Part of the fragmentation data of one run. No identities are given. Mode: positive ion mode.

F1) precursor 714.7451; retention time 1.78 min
{122.925, 1000}
{190.912, 421}
{206.886, 327}
{242.926, 72}
{258.899, 730}
{274.873, 971}
{290.848, 105}
{342.861, 70}
{394.876, 52}
{410.849, 76}

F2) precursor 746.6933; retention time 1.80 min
{122.925, 545}
{190.912, 225}
{206.886, 552}
{225.224, 61}
{274.873, 1000}
{287.027, 62}
{290.848, 431}
{342.859, 64}
{401.147, 69}

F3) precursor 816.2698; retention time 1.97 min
{149.151, 48}
{163.039, 132}
{164.071, 134}
{325.090, 66}
{328.118, 54}
{346.130, 233}
{352.259, 43}
{528.749, 44}
{670.214, 1000}
{816.270, 235}

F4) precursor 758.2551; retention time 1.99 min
{136.062, 1000}
{163.039, 151}
{287.055, 124}
{288.058, 103}
{288.109, 81}
{325.092, 70}
{449.110, 50}
{450.112, 73}
{612.195, 52}

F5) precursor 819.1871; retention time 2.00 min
{158.997, 70}
{309.028, 120}
{327.039, 1000}
{345.050, 206}
{369.049, 452}
{387.060, 105}
{429.070, 375}
{447.081, 369}

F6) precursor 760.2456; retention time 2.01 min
{97.993, 54}
{127.038, 64}
{136.062, 188}
{163.038, 122}
{340.026, 153}
{370.036, 129}
{383.373, 73}
{760.244, 1000}

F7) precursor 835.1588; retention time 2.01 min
{234.990, 99}
{335.022, 87}
{357.027, 424}
{378.024, 158}
{379.025, 130}
{383.043, 437}
{401.053, 508}
{427.033, 1000}
{445.043, 340}
{746.346, 99}

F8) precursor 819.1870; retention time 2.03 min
{158.997, 82}
{177.007, 44}
{219.017, 43}
{309.028, 167}
{327.039, 1000}
{345.049, 206}
{369.050, 552}
{387.059, 162}
{429.070, 434}
{447.081, 455}

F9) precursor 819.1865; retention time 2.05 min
{158.997, 72}
{177.007, 45}
{309.028, 139}
{327.039, 1000}
{345.050, 191}
{369.049, 491}
{387.061, 136}
{429.070, 407}
{447.081, 354}
{613.144, 41}

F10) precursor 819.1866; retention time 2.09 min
{158.997, 64}
{309.028, 141}
{327.039, 1000}
{345.050, 245}
{369.049, 514}
{387.061, 113}
{429.071, 427}
{447.081, 406}

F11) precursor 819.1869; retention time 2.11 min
{158.997, 83}
{198.922, 50}
{309.029, 120}
{327.038, 1000}
{345.050, 173}
{369.049, 427}
{387.062, 100}
{429.072, 418}
{447.082, 407}
{613.144, 80}

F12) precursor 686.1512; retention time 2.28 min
{233.982, 138}
{237.993, 48}
{268.003, 45}
{340.024, 1000}
{370.035, 161}

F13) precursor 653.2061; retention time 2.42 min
{81.940, 56}
{82.944, 54}
{131.085, 58}
{328.778, 67}
{334.902, 209}
{334.942, 112}
{350.123, 64}
{358.854, 72}
{653.206, 1000}

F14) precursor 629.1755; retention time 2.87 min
{271.048, 108}
{289.059, 100}
{295.049, 176}
{313.059, 553}
{331.071, 236}
{343.066, 75}
{355.070, 1000}
{373.082, 217}
{415.089, 169}
{433.103, 312}

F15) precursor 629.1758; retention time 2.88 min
{269.070, 128}
{289.060, 89}
{295.050, 171}
{313.059, 547}
{331.070, 249}
{343.070, 80}
{355.070, 1000}
{373.080, 252}
{415.091, 167}
{433.103, 258}

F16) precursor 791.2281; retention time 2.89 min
{295.049, 172}
{313.059, 576}
{331.070, 222}
{355.070, 1000}
{373.081, 198}
{415.092, 341}
{433.103, 193}
{611.163, 259}
{671.185, 169}
{791.222, 279}

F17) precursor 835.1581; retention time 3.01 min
{260.099, 58}
{357.026, 444}
{378.025, 214}
{379.026, 163}
{383.042, 397}
{401.053, 417}
{427.032, 1000}
{445.042, 358}
{747.717, 97}
{787.963, 62}

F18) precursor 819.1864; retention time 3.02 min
{158.997, 82}
{219.017, 53}
{309.028, 125}
{327.039, 1000}
{345.050, 204}
{369.049, 484}
{387.060, 123}
{429.071, 383}
{447.081, 426}
{819.188, 62}

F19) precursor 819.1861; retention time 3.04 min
{158.997, 75}
{219.018, 46}
{309.028, 136}
{327.039, 1000}
{345.049, 241}
{369.049, 497}
{387.060, 124}
{429.070, 413}
{447.081, 402}
{819.191, 44}

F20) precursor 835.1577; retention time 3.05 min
{234.990, 55}
{335.023, 60}
{357.026, 458}
{361.001, 48}
{378.024, 270}
{379.028, 171}
{383.043, 426}
{401.053, 633}
{427.032, 1000}
{445.043, 616}

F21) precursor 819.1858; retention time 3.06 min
{158.996, 78}
{309.028, 157}
{327.039, 1000}
{345.049, 217}
{369.049, 522}
{387.060, 123}
{429.071, 407}
{447.081, 387}
{819.189, 49}

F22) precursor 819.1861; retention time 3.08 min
{158.996, 73}
{177.008, 40}
{309.028, 167}
{327.039, 1000}
{345.049, 203}
{369.049, 511}
{387.059, 145}
{429.070, 421}
{447.081, 366}
{819.186, 41}

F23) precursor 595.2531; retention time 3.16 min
{147.059, 191}
{149.074, 568}
{285.126, 56}
{303.137, 1000}
{334.825, 45}
{334.862, 64}
{415.189, 161}
{465.190, 309}
{577.242, 96}

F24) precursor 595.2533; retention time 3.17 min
{137.060, 71}
{147.059, 209}
{149.074, 499}
{285.128, 63}
{303.138, 1000}
{334.823, 73}
{334.865, 78}
{415.187, 205}
{465.190, 380}
{577.244, 119}

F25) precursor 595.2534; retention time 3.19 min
{137.060, 42}
{147.059, 189}
{149.074, 513}
{285.125, 48}
{303.137, 1000}
{334.851, 71}
{334.891, 55}
{415.191, 177}
{465.190, 326}
{577.239, 142}

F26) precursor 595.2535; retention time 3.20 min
{147.059, 184}
{149.074, 568}
{303.137, 1000}
{334.826, 93}
{334.863, 138}
{334.923, 52}
{403.146, 59}
{415.189, 169}
{465.190, 321}
{577.241, 126}

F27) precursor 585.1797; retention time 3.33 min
{163.039, 55}
{407.095, 108}
{439.119, 46}
{553.153, 722}
{585.178, 1000}

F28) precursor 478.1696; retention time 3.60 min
{123.044, 10}
{163.039, 230}
{164.042, 141}
{177.055, 32}
{180.063, 20}
{324.106, 22}
{326.096, 14}
{340.100, 32}
{368.132, 21}
{478.169, 1000}

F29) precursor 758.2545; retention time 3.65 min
{85.029, 43}
{136.062, 1000}
{163.039, 103}
{287.055, 166}
{288.059, 128}
{450.112, 50}

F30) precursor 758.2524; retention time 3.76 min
{136.062, 1000}
{163.039, 236}
{282.120, 113}
{288.109, 337}
{325.093, 104}
{612.193, 226}
{758.243, 76}

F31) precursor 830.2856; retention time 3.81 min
{163.039, 65}
{190.050, 150}
{684.228, 1000}
{830.286, 417}

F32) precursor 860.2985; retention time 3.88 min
{163.039, 54}
{390.155, 126}
{714.239, 1000}
{860.297, 514}

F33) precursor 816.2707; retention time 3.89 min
{163.039, 70}
{164.070, 102}
{670.213, 1000}
{816.268, 162}

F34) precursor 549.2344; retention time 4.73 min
{137.060, 412}
{165.055, 498}
{177.127, 617}
{193.050, 615}
{205.122, 402}
{215.107, 455}
{303.159, 402}
{321.170, 390}
{531.224, 452}
{549.239, 1000}

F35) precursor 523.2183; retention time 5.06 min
{123.117, 825}
{151.112, 330}
{169.122, 308}
{193.050, 496}
{211.060, 705}
{295.154, 453}
{315.159, 302}
{361.165, 850}
{505.207, 358}
{523.216, 1000}

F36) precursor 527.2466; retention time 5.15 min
{127.039, 46}
{243.045, 52}
{261.183, 43}
{279.195, 91}
{287.037, 219}
{289.053, 610}
{465.240, 51}
{483.255, 211}
{509.233, 94}
{527.243, 1000}

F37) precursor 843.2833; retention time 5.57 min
{85.029, 48}
{163.039, 290}
{325.092, 141}
{355.129, 489}
{373.139, 1000}
{697.224, 460}

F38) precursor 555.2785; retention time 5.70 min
{127.038, 15}
{133.100, 12}
{137.059, 13}
{149.988, 13}
{163.038, 33}
{333.079, 284}
{335.094, 105}
{383.276, 13}
{474.914, 13}
{555.274, 1000}

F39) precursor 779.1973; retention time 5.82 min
{163.039, 246}
{193.086, 98}
{291.043, 1000}
{309.054, 519}
{311.068, 47}
{325.092, 60}
{633.139, 288}

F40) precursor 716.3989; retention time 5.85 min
{104.107, 1000}
{184.073, 286}
{468.346, 141}
{716.401, 157}

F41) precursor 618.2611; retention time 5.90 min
{370.300, 19}
{514.341, 21}
{532.353, 37}
{556.356, 25}
{574.365, 343}
{600.345, 91}
{618.260, 1000}

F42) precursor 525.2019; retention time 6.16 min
{173.012, 48}
{267.126, 98}
{295.159, 70}
{319.158, 621}
{333.174, 47}
{337.169, 63}
{361.169, 221}
{421.188, 164}
{439.200, 1000}
{481.208, 348}

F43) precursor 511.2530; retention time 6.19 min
{245.062, 42}
{263.198, 70}
{271.039, 43}
{287.038, 94}
{289.053, 140}
{425.245, 48}
{449.251, 141}
{467.261, 256}
{493.241, 576}
{511.246, 1000}

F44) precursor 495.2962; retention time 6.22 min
{81.070, 371}
{85.029, 433}
{91.039, 387}
{121.101, 431}
{333.242, 635}
{367.226, 398}
{441.264, 611}
{459.275, 471}
{477.287, 487}
{495.301, 1000}

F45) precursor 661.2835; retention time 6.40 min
{499.227, 355}
{605.674, 61}
{619.242, 703}
{661.277, 1000}

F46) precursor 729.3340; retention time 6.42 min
{137.060, 344}
{151.076, 117}
{177.055, 81}
{337.107, 66}
{475.176, 80}
{567.278, 64}
{631.260, 136}
{653.254, 271}
{711.320, 327}
{729.332, 1000}

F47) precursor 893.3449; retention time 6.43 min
{163.039, 1000}
{183.065, 316}
{243.101, 67}
{257.118, 101}
{285.112, 109}
{301.107, 68}
{303.123, 132}
{313.106, 84}
{325.092, 333}
{331.118, 80}

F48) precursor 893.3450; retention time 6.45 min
{85.029, 64}
{163.039, 1000}
{183.065, 291}
{243.102, 68}
{257.118, 88}
{285.113, 119}
{303.122, 129}
{313.107, 62}
{325.092, 342}
{331.118, 64}

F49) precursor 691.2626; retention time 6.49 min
{165.091, 58}
{275.200, 57}
{335.001, 77}
{335.037, 95}
{335.072, 58}
{349.237, 118}
{504.426, 52}
{529.940, 54}
{670.521, 64}
{691.262, 1000}

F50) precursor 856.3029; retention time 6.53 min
{85.029, 43}
{163.039, 273}
{312.087, 477}
{325.092, 147}
{368.149, 42}
{386.160, 1000}
{548.215, 62}
{636.172, 178}
{710.244, 529}

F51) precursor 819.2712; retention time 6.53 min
{85.029, 80}
{163.039, 1000}
{243.102, 71}
{257.117, 151}
{285.112, 138}
{301.107, 83}
{303.123, 139}
{313.107, 68}
{325.092, 226}
{331.118, 52}

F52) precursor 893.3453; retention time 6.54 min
{85.029, 57}
{163.039, 1000}
{183.065, 368}
{257.117, 112}
{285.112, 106}
{301.107, 82}
{303.123, 131}
{313.109, 62}
{325.092, 334}
{331.117, 89}

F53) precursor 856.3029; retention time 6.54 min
{163.039, 239}
{312.087, 419}
{325.092, 151}
{368.149, 47}
{386.160, 1000}
{548.208, 56}
{636.171, 170}
{710.244, 526}

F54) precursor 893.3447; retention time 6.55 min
{85.029, 70}
{163.039, 1000}
{165.055, 45}
{183.065, 391}
{243.102, 48}
{257.118, 88}
{285.113, 94}
{301.107, 47}
{303.123, 158}
{325.092, 292}

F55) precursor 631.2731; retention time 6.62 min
{141.055, 69}
{199.781, 58}
{224.895, 62}
{303.048, 81}
{335.023, 82}
{335.057, 124}
{335.092, 69}
{462.163, 59}
{469.218, 186}
{631.270, 1000}

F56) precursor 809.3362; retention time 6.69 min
{157.943, 51}
{335.033, 107}
{335.067, 110}
{356.754, 58}
{365.089, 59}
{647.281, 319}
{670.463, 67}
{806.535, 66}
{809.335, 1000}

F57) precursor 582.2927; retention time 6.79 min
{82.933, 47}
{175.112, 228}
{239.142, 190}
{241.159, 258}
{271.205, 278}
{281.190, 477}
{299.201, 1000}
{335.055, 97}
{335.091, 67}
{538.204, 45}

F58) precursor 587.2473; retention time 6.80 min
{175.111, 80}
{239.143, 113}
{241.159, 143}
{271.206, 49}
{281.190, 127}
{289.053, 103}
{299.202, 47}
{543.255, 64}
{569.237, 41}
{587.246, 1000}

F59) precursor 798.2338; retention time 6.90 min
{313.016, 84}
{425.158, 90}
{426.158, 72}
{427.084, 1000}
{430.069, 172}
{445.094, 214}
{548.113, 269}
{563.137, 387}
{783.203, 153}
{798.233, 597}

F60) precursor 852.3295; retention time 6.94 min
{71.050, 50}
{85.029, 74}
{163.039, 1000}
{223.061, 108}
{308.114, 57}
{325.092, 307}
{381.152, 69}

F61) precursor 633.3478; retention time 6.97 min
{53.964, 23}
{125.001, 28}
{163.038, 31}
{270.878, 33}
{282.747, 33}
{393.189, 132}
{459.184, 189}
{475.212, 56}
{550.504, 31}
{633.345, 1000}

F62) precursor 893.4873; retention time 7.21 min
{100.049, 43}
{110.047, 44}
{335.001, 50}
{335.037, 89}
{335.071, 104}
{439.037, 52}
{567.276, 253}
{645.670, 57}
{827.425, 58}
{893.485, 1000}

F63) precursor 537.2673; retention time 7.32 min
{175.148, 56}
{184.073, 62}
{282.279, 52}
{289.053, 1000}
{313.273, 64}
{463.194, 396}
{467.234, 50}
{493.277, 203}
{519.406, 46}
{537.262, 756}

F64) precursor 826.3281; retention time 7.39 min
{163.039, 232}
{266.118, 102}
{282.113, 102}
{300.124, 99}
{356.185, 83}
{606.197, 1000}
{752.255, 591}

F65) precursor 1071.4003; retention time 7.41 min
{137.060, 979}
{177.055, 252}
{233.081, 215}
{355.118, 185}
{503.204, 313}
{563.228, 179}
{663.255, 224}
{681.269, 1000}
{699.279, 666}
{1053.389, 469}

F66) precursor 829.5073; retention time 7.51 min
{184.074, 30}
{209.180, 15}
{333.201, 78}
{362.992, 17}
{519.294, 312}
{534.177, 15}
{551.283, 100}
{558.722, 18}
{670.488, 22}
{829.507, 1000}

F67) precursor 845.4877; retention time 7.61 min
{60.045, 64}
{82.929, 31}
{109.102, 37}
{184.072, 43}
{262.251, 45}
{543.276, 278}
{665.629, 209}
{683.640, 44}
{775.898, 42}
{845.487, 1000}

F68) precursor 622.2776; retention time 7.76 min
{475.213, 134}
{477.229, 50}
{502.237, 48}
{503.245, 121}
{521.220, 39}
{535.274, 266}
{536.241, 136}
{562.256, 375}
{563.265, 562}
{622.275, 1000}

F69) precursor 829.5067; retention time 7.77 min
{184.074, 66}
{214.891, 24}
{218.213, 23}
{519.292, 140}
{549.494, 29}
{551.285, 141}
{691.406, 40}
{731.434, 115}
{746.293, 33}
{829.507, 1000}

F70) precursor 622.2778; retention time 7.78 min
{452.221, 41}
{475.213, 112}
{477.228, 43}
{502.236, 39}
{503.246, 90}
{535.273, 218}
{536.242, 102}
{562.256, 324}
{563.265, 449}
{622.275, 1000}

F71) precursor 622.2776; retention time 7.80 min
{475.213, 99}
{477.228, 41}
{502.235, 40}
{503.245, 91}
{535.274, 203}
{536.242, 105}
{545.255, 45}
{562.256, 328}
{563.265, 439}
{622.275, 1000}

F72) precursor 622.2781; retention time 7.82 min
{475.213, 146}
{477.228, 59}
{503.245, 108}
{535.274, 245}
{536.242, 138}
{545.255, 65}
{562.256, 377}
{563.265, 556}
{605.276, 54}
{622.276, 1000}

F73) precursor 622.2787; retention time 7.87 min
{475.213, 260}
{477.229, 113}
{503.245, 205}
{535.274, 423}
{536.242, 232}
{545.255, 130}
{562.257, 486}
{563.266, 972}
{605.276, 117}
{622.277, 1000}

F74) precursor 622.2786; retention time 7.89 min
{475.213, 288}
{477.228, 107}
{503.245, 182}
{535.275, 461}
{536.242, 238}
{545.255, 122}
{562.257, 481}
{563.265, 1000}
{605.275, 107}
{622.277, 950}

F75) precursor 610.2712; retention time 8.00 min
{486.238, 62}
{516.247, 137}
{532.243, 600}
{548.271, 49}
{549.276, 50}
{550.279, 390}
{551.260, 101}
{560.237, 325}
{578.250, 75}
{592.264, 1000}

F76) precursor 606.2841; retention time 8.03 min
{459.218, 106}
{505.263, 17}
{519.238, 87}
{531.242, 9}
{546.261, 63}
{547.271, 139}
{574.257, 63}
{588.470, 9}
{591.260, 26}
{606.284, 1000}

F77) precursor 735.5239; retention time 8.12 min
{59.050, 50}
{131.107, 64}
{177.088, 769}
{184.074, 72}
{193.120, 747}
{207.099, 223}
{223.130, 1000}
{239.161, 59}
{253.141, 272}
{269.172, 188}

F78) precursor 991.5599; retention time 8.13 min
{347.096, 286}
{363.090, 224}
{681.345, 653}
{740.358, 273}
{753.368, 370}
{809.429, 251}
{824.451, 204}
{864.481, 326}
{973.552, 662}
{991.555, 1000}

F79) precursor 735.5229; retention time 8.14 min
{131.107, 51}
{177.088, 768}
{184.073, 48}
{193.120, 720}
{207.099, 203}
{223.130, 1000}
{239.162, 59}
{253.141, 268}
{269.172, 156}

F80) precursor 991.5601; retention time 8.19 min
{347.095, 131}
{681.345, 468}
{753.366, 171}
{823.445, 128}
{863.475, 175}
{865.456, 131}
{905.486, 1000}
{945.517, 392}
{973.550, 351}
{991.557, 759}

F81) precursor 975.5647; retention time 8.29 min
{347.096, 9}
{405.134, 10}
{519.292, 17}
{535.291, 10}
{681.345, 162}
{697.341, 103}
{813.512, 34}
{975.564, 1000}

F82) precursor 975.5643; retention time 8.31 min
{347.095, 10}
{405.135, 6}
{519.293, 17}
{535.289, 8}
{681.345, 135}
{697.340, 108}
{813.513, 33}
{975.564, 1000}

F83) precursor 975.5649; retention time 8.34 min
{347.095, 9}
{405.137, 8}
{519.293, 14}
{535.289, 10}
{681.346, 128}
{697.340, 106}
{813.512, 31}
{975.564, 1000}

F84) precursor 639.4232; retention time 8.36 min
{429.261, 373}
{511.340, 362}
{551.371, 216}
{552.378, 471}
{553.350, 300}
{569.381, 218}
{580.268, 409}
{593.381, 896}
{621.412, 252}
{639.421, 1000}

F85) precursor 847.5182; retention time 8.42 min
{95.086, 7}
{184.074, 8}
{291.193, 7}
{351.214, 66}
{519.294, 158}
{519.370, 8}
{569.294, 149}
{847.518, 1000}

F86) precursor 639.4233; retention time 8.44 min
{219.099, 99}
{275.125, 87}
{305.172, 147}
{361.200, 89}
{529.318, 69}
{553.350, 1000}
{575.326, 231}
{593.383, 603}
{621.411, 107}
{639.415, 476}

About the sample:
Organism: Forsythia
Instrument: Orbitrap Fusion
Study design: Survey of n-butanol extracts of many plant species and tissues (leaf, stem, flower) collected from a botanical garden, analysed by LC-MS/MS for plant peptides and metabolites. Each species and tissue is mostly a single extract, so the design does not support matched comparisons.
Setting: botanical garden, adult live plants
Material: leaf
Data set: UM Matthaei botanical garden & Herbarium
